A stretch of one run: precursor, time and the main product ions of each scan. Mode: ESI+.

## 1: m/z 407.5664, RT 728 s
360.389 999

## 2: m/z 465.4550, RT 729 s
133.078 350
177.191 285
183.139 40
195.134 35
221.140 87
271.244 328
272.280 49
283.196 999
284.310 105
315.268 180
316.283 29
359.264 23
378.445 23
421.462 79
447.452 21

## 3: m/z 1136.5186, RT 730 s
240.920 206
326.987 532
345.201 234
412.804 591
431.293 333
498.250 127
498.984 664
517.226 326
585.008 803
586.135 183
603.188 361
670.331 105
671.085 999
672.022 182
689.120 325
756.942 743
758.057 158
775.198 211
842.942 417
844.055 121
861.246 125
929.051 254

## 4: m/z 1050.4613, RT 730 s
241.046 289
326.961 698
345.103 281
384.260 232
412.340 156
412.979 493
431.168 357
498.842 999
517.175 340
584.896 783
585.963 152
603.184 432
670.931 970
672.042 204
689.229 321
756.525 179
757.186 539
758.164 158
775.242 190
843.167 299
929.017 259
1033.111 299

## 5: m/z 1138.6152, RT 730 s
241.032 239
327.060 580
345.188 239
412.992 636
431.092 306
498.378 248
499.018 620
499.953 210
517.140 472
584.319 170
585.037 836
586.078 239
603.156 483
670.989 999
672.020 238
689.233 352
756.412 193
757.125 669
758.067 202
775.327 320
843.066 578
929.148 327

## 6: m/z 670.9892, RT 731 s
241.145 85
326.796 529
412.465 100
413.194 614
431.370 113
496.446 42
497.374 25
498.858 611
584.806 999

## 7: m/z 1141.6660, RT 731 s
327.002 642
328.003 486
413.043 505
499.100 444
499.963 539
585.152 559
585.985 511
586.929 688
604.352 458
625.484 644
671.979 945
672.959 804
711.499 746
758.188 825
759.157 640
797.463 718
844.237 448
883.513 685
931.025 469
969.585 491
1055.540 999
1121.329 738

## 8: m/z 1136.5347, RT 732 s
240.978 239
326.994 631
345.069 198
412.897 533
431.176 354
498.137 214
498.958 689
500.004 162
517.243 470
584.886 999
586.055 195
603.273 466
671.050 973
672.116 147
689.203 367
757.095 871
775.204 222
843.204 300
861.177 159
929.068 196
1014.816 144
1119.348 137

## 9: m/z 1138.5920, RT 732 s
241.019 237
326.897 791
345.118 243
412.985 541
431.204 416
498.787 999
499.931 240
517.245 450
584.236 236
584.999 786
585.910 215
603.257 498
671.093 857
672.082 305
689.261 352
756.980 848
758.148 312
775.198 311
843.007 658
844.240 243
929.105 404
1119.285 266

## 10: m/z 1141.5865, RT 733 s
326.983 705
413.009 516
499.808 975
585.064 662
586.072 892
587.072 669
625.397 628
670.992 630
672.150 915
673.060 825
711.446 804
758.029 684
759.061 999
797.431 901
843.853 530
845.124 754
883.421 780
931.059 561
969.522 584
1055.539 955
1056.608 546
1121.281 788

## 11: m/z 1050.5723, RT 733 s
240.914 345
326.343 261
327.053 596
345.279 285
384.332 328
385.360 205
412.817 692
431.228 485
498.303 180
499.012 799
517.278 400
585.056 983
586.076 194
603.142 445
670.936 999
672.043 232
689.320 300
757.058 822
775.228 255
842.959 449
928.920 224
1033.055 297

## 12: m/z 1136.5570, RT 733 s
240.911 296
326.943 607
345.233 309
412.851 697
431.214 346
498.945 999
500.100 163
517.197 366
584.230 178
585.106 776
586.111 220
603.170 449
670.518 218
671.172 906
672.171 236
689.226 349
757.077 792
758.068 210
775.237 297
843.024 405
844.152 171
929.035 274

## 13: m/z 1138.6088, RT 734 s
240.969 290
326.905 759
345.136 273
412.970 573
431.161 355
498.850 999
499.914 268
517.253 540
584.366 269
585.112 859
603.222 505
604.393 194
670.987 893
672.028 296
689.196 429
757.121 802
758.142 277
775.158 255
842.963 673
844.079 192
928.957 325
1119.031 233

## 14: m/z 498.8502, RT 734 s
155.135 461
241.247 66
322.993 37
326.950 999
412.922 278
431.428 39

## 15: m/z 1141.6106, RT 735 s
327.007 729
327.899 451
414.089 589
499.899 755
585.167 762
586.088 842
587.070 588
625.361 563
671.047 602
672.008 777
673.014 999
711.408 700
758.090 606
758.975 718
797.532 830
844.910 703
883.590 814
931.263 488
969.544 654
1055.500 813
1056.584 444
1121.344 695

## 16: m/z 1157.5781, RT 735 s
555.375 18
641.429 60
642.352 17
643.308 13
727.453 72
728.416 28
729.475 11
813.402 101
814.470 44
815.525 20
899.450 76
900.464 40
901.508 12
985.506 61
986.459 48
987.619 22
1071.583 95
1072.524 47
1073.563 26
1155.062 36
1155.991 21
1157.578 999

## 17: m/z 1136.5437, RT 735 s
240.908 359
326.913 975
345.116 357
412.973 681
431.135 444
498.177 166
498.903 938
500.012 218
517.195 372
584.978 999
586.041 220
603.268 530
670.415 306
671.054 956
672.125 262
689.251 359
757.069 863
758.107 203
775.200 217
843.072 534
844.057 187
929.115 341

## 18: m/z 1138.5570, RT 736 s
240.922 248
326.939 812
345.146 269
412.907 534
413.858 171
431.301 374
498.978 902
517.277 459
584.918 999
585.994 258
603.260 427
670.488 334
671.141 739
672.005 303
689.187 372
756.535 178
757.148 665
758.131 256
775.097 240
843.141 522
928.952 322
1119.326 255

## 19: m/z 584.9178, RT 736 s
240.929 143
411.270 38
413.334 139
431.055 91
449.179 63
498.975 999

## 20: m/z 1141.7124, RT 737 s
327.128 525
412.854 510
413.888 465
498.791 704
499.841 676
585.959 728
586.972 766
625.388 671
671.192 679
672.131 746
673.085 850
711.411 756
758.229 977
759.110 911
797.527 873
844.096 501
845.045 711
883.572 772
969.470 718
1055.443 999
1056.519 605
1121.310 787

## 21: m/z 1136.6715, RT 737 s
240.973 250
326.942 666
345.184 198
412.826 519
431.250 344
498.903 999
500.017 133
517.209 424
584.457 230
585.144 676
586.041 181
603.162 340
670.391 136
671.083 922
672.233 205
689.236 360
756.936 874
758.092 123
775.269 278
842.816 461
843.978 149
929.007 195

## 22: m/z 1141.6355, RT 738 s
327.089 631
500.082 558
584.909 642
586.032 753
587.020 559
625.279 460
671.104 538
672.033 696
673.046 784
691.254 390
711.398 694
757.023 399
758.072 606
758.964 861
797.466 772
845.191 563
883.503 783
931.145 455
969.545 555
1055.474 999
1056.655 433
1121.384 734

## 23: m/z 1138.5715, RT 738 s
240.874 263
326.971 800
345.272 312
413.029 599
431.271 434
499.031 882
499.966 294
517.179 528
584.958 989
586.051 281
603.208 509
671.054 973
672.101 341
689.206 421
756.950 999
757.995 366
775.255 263
843.027 568
844.053 208
929.012 371
1015.003 191
1119.205 277

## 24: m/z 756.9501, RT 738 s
326.765 200
371.144 24
413.259 39
498.831 414
499.545 119
584.196 216
585.073 522
669.814 139
671.051 999

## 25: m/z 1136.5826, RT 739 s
241.029 289
326.928 709
328.028 122
345.262 227
412.759 803
431.372 293
498.338 149
498.999 702
499.988 167
517.265 335
584.927 976
585.920 160
603.259 402
670.998 999
672.095 142
689.133 463
757.114 716
758.301 162
775.169 241
842.963 502
928.942 218
1015.112 128

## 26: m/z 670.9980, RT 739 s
325.876 23
327.326 51
345.392 24
413.195 194
498.836 259
517.128 62
585.044 999
629.695 24

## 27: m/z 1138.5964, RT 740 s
240.910 335
326.964 740
345.244 283
412.922 582
431.214 441
498.281 200
498.964 939
499.991 223
517.248 420
585.055 999
585.981 299
603.238 531
670.383 327
671.090 889
672.052 269
689.290 354
757.071 996
758.148 229
775.160 308
843.060 625
928.947 389
1119.238 282

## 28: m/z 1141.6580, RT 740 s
326.968 77
328.044 74
412.854 76
498.850 75
499.895 84
585.258 71
586.002 93
586.949 79
671.139 69
672.132 98
673.033 117
711.495 100
758.137 84
759.012 96
797.518 102
844.189 57
845.211 79
883.425 79
969.520 102
1055.564 104
1121.358 88
1141.647 999

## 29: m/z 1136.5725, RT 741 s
240.987 200
327.051 587
345.280 210
412.995 532
431.242 334
498.376 229
499.062 735
499.979 267
517.246 495
584.406 193
585.043 910
586.063 164
603.235 400
670.422 230
671.055 999
672.073 246
689.188 412
756.880 809
758.106 253
843.044 357
843.944 168
929.136 353

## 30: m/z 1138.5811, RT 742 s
240.978 272
327.049 589
345.229 307
413.011 609
431.199 360
498.983 895
499.978 197
517.163 357
585.003 943
586.088 273
603.225 476
670.943 999
672.036 246
689.222 466
756.622 401
757.223 435
758.023 302
775.216 302
843.068 500
844.026 208
929.175 311
1119.363 196

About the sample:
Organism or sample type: Natrarchaeobius chitinivorans
MS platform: LTQ XL
Setting: hypersaline lake isolate
Material: archaeal biomass lipid extract
Title: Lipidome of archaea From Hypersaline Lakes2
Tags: amylolytic natronoarchaea, sulfur-respiring haloarchaea, hypersaline lakes, lipids, archaea
